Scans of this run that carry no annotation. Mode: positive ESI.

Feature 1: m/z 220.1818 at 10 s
strong (>30%): 133.9746 138.0550
medium (5-30%): 84.0458 84.0821 96.0457 97.0293 116.9736 118.9686 120.0823 124.0407 126.0565 132.9684 132.9925 144.0672 151.9872 164.1083 175.0040 175.0879 179.8784 197.8889 205.1613
weak (<5%): 86.0976 110.0723 136.0629 151.0023 170.9961 193.8882 211.8974

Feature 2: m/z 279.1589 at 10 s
strong (>30%): 120.0824 255.8806 257.8808
medium (5-30%): 84.0455 84.0820 84.9610 86.0979 116.9733 149.0232 173.9736 182.8900 197.8783 199.8752 199.8942 206.8909 217.9043 229.9079 233.8888 234.8630 234.8866 243.8851 257.8507 257.9030 273.8621 273.8934 274.8580 275.8582
weak (<5%): 118.9681

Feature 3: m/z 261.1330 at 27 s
strong (>30%): 132.1019 155.0701 173.0809 261.1363
medium (5-30%): 83.0505 89.0611 101.0612 111.0456 114.0917 127.0756 129.0562 156.0760 158.1178 217.1080 244.0929 245.1052
weak (<5%): 113.0611 118.0874 137.0609 163.0295

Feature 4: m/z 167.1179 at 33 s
strong (>30%): 84.9612 120.0825 125.1091 126.0932 130.9837 144.9995 149.0730 167.1205
medium (5-30%): 96.0824 102.9719 116.9679 121.0860 123.0935 124.0775 144.0012 149.1096 150.0765
weak (<5%): 105.9647 107.0509 121.0773 124.0523 125.0729 127.0966 129.9875 139.9840 141.0429 146.0001 151.0882

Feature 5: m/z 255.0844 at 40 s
strong (>30%): 149.0729 193.0973 255.0844
medium (5-30%): 84.9611 89.0602 107.0720 140.0692 150.0759 213.9259 233.0127
weak (<5%): 87.0451 118.0876 136.0765 167.0835 179.1193 187.0083 194.1031 210.1399 231.9364 237.0573 239.0536

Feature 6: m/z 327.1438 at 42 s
strong (>30%): 111.0459 155.0727
medium (5-30%): 89.0613 129.0567 156.0762 217.1109
weak (<5%): 112.0493

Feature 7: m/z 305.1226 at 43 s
strong (>30%): 305.1212
medium (5-30%): 155.0722
weak (<5%): 84.0454 87.0454 111.0455 129.0548 173.0826 217.0404 217.1089 255.8844 263.9081

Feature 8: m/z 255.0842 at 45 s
strong (>30%): 149.0709 193.1000 255.0840
medium (5-30%): 89.0602 107.0718 140.0697 150.0742 213.9259
weak (<5%): 84.9611 167.0832 194.1029 233.0138

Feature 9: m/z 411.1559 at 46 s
strong (>30%): 217.0691
medium (5-30%): 218.0749
weak (<5%): 118.0283 164.8611 211.8961 320.2902 369.7100 379.8777

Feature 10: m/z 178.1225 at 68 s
strong (>30%): 119.0493 178.1251
medium (5-30%): 91.0557 120.0526 154.9415 161.0732 172.9523 174.9852
weak (<5%): 88.0227 106.0666 121.0664 123.0932 124.0769 132.1033 134.0618 135.0459 135.0934 136.9328 149.0729 155.9747

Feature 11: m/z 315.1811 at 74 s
strong (>30%): 123.0918 167.1178 216.1228
medium (5-30%): 122.0855 124.0968 139.0865 149.1088 159.0652 175.0889 176.0916 193.0968
weak (<5%): 99.0452 106.0662 115.0399 140.0712

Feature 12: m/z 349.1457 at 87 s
strong (>30%): 130.1607 140.0698 155.0723 239.0890
medium (5-30%): 114.0927 128.1442 145.8988 168.9170 173.0700 217.1096 305.1242

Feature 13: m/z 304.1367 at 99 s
strong (>30%): 304.1364
medium (5-30%): 155.0720
weak (<5%): 84.9606 87.0453 118.8950 168.0647 173.0833 175.9586 208.8851 226.8941 261.1336 273.0995

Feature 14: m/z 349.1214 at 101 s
strong (>30%): 173.0707 239.0885
medium (5-30%): 136.0632 140.0698 155.0721

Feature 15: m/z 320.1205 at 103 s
strong (>30%): 87.0452 129.0541 214.0585 232.0691 233.0741 261.1303 303.0951
medium (5-30%): 173.0818 215.0916 277.0979 303.1450

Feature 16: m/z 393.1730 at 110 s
strong (>30%): 393.1724
medium (5-30%): 140.0683 149.0232 150.0269
weak (<5%): 92.9485 112.9495 120.0822 155.0710 167.0358 168.9987 228.8107 296.3109 305.1249 335.1731 349.1525

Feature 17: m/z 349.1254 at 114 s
strong (>30%): 173.0682 239.0920
medium (5-30%): 90.9776 111.0456 174.0723 217.1078 274.2588 305.1613 317.1243

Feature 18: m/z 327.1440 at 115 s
strong (>30%): 89.0612 111.0443 151.0886 155.0702
medium (5-30%): 99.0455 129.0548 133.0859 149.0711 156.0758 217.1104
weak (<5%): 87.0447 112.0478 123.0918 167.0838 177.1122 207.1162 218.1107 227.1027 283.1751 327.1483

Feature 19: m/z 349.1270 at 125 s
strong (>30%): 130.1591
medium (5-30%): 155.0719 173.0706 239.0886 244.1462
weak (<5%): 173.0799

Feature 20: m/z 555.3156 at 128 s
strong (>30%): 289.1518
medium (5-30%): 145.0735 189.0632 290.1548

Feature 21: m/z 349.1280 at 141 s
strong (>30%): 349.1266
medium (5-30%): 173.0684
weak (<5%): 84.0818 86.0975 87.0452 89.0611 99.0449 100.0772 102.0928 111.0450 149.0729 154.0505 155.0715 174.0733 199.0494 232.0721 239.0913

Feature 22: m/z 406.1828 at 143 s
strong (>30%): 319.1161 406.1837
medium (5-30%): 155.0702 320.1194 389.1794
weak (<5%): 163.0287 251.0842 273.0682 284.1036 319.0815

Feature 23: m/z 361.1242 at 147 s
strong (>30%): 288.0289
medium (5-30%): 103.0764 163.0302 173.9992 205.9888 251.0805 273.0682 289.0361 306.0116 306.0444
weak (<5%): 86.0612 87.0450 89.0609 119.0883 120.0822 145.0172 149.0726 155.0717 173.0822 187.0094 188.0136 217.1069 258.0204 276.0317 283.1166 301.0630 319.0769

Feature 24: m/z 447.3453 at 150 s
strong (>30%): 182.1901 301.0593 319.0695
medium (5-30%): 89.0610 123.0933 149.0729 151.0885 183.1958 273.0688 293.0350 302.0669
weak (<5%): 84.0820 86.0975 87.0450 133.0878 151.0771

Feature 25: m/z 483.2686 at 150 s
strong (>30%): 167.0814
medium (5-30%): 83.0861 149.0709 168.0850 249.1595

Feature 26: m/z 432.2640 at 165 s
strong (>30%): 103.0757 155.0702
medium (5-30%): 95.0163 111.0443 135.0471 147.0471 147.1015 173.0808 179.0732 191.0733 217.1070
weak (<5%): 104.0789 109.0319 121.0319 235.0995 389.1792

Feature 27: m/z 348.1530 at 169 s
strong (>30%): 232.0691 348.1528
medium (5-30%): 89.0602 173.0685 188.0793 233.0724
weak (<5%): 80.0551 133.0860 157.0835 174.0723 175.0450 189.0830 199.0477 214.0590 331.1252

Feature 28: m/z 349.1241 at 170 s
strong (>30%): 89.0602 173.0685 188.0795 232.0690
medium (5-30%): 133.0876 157.0836 174.0724 175.0477 177.1144 189.0851 199.0479 214.0622 233.0723
weak (<5%): 80.0558 102.0690 111.0453 147.0519 155.0720 193.1006 331.1324

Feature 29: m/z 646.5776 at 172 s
strong (>30%): 163.0277 191.0226 365.0652 366.0687
medium (5-30%): 119.0017 145.0172 164.0334 181.0381 192.0260 193.0297 200.2373 209.0332 367.0691 383.0756 384.0786
weak (<5%): 100.9925 137.0139 182.0442 210.0400

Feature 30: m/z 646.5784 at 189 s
strong (>30%): 89.0602 133.0860 155.0702 173.0807 200.2371 217.1105 261.1328
medium (5-30%): 87.0452 111.0455 137.0611 177.1143 201.2428 305.1647
weak (<5%): 83.0505 84.0815 86.0972 101.0611 120.0813 129.0560 349.1924 393.2151 613.3495

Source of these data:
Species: Homo sapiens
MS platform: Q Exactive
Preparation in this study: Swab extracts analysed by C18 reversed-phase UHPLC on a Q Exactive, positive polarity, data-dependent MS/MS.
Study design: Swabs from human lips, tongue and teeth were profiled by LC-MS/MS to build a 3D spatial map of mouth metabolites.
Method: C18 RP-UHPLC, Q Exactive, positive mode
Material: mouth swab
Title: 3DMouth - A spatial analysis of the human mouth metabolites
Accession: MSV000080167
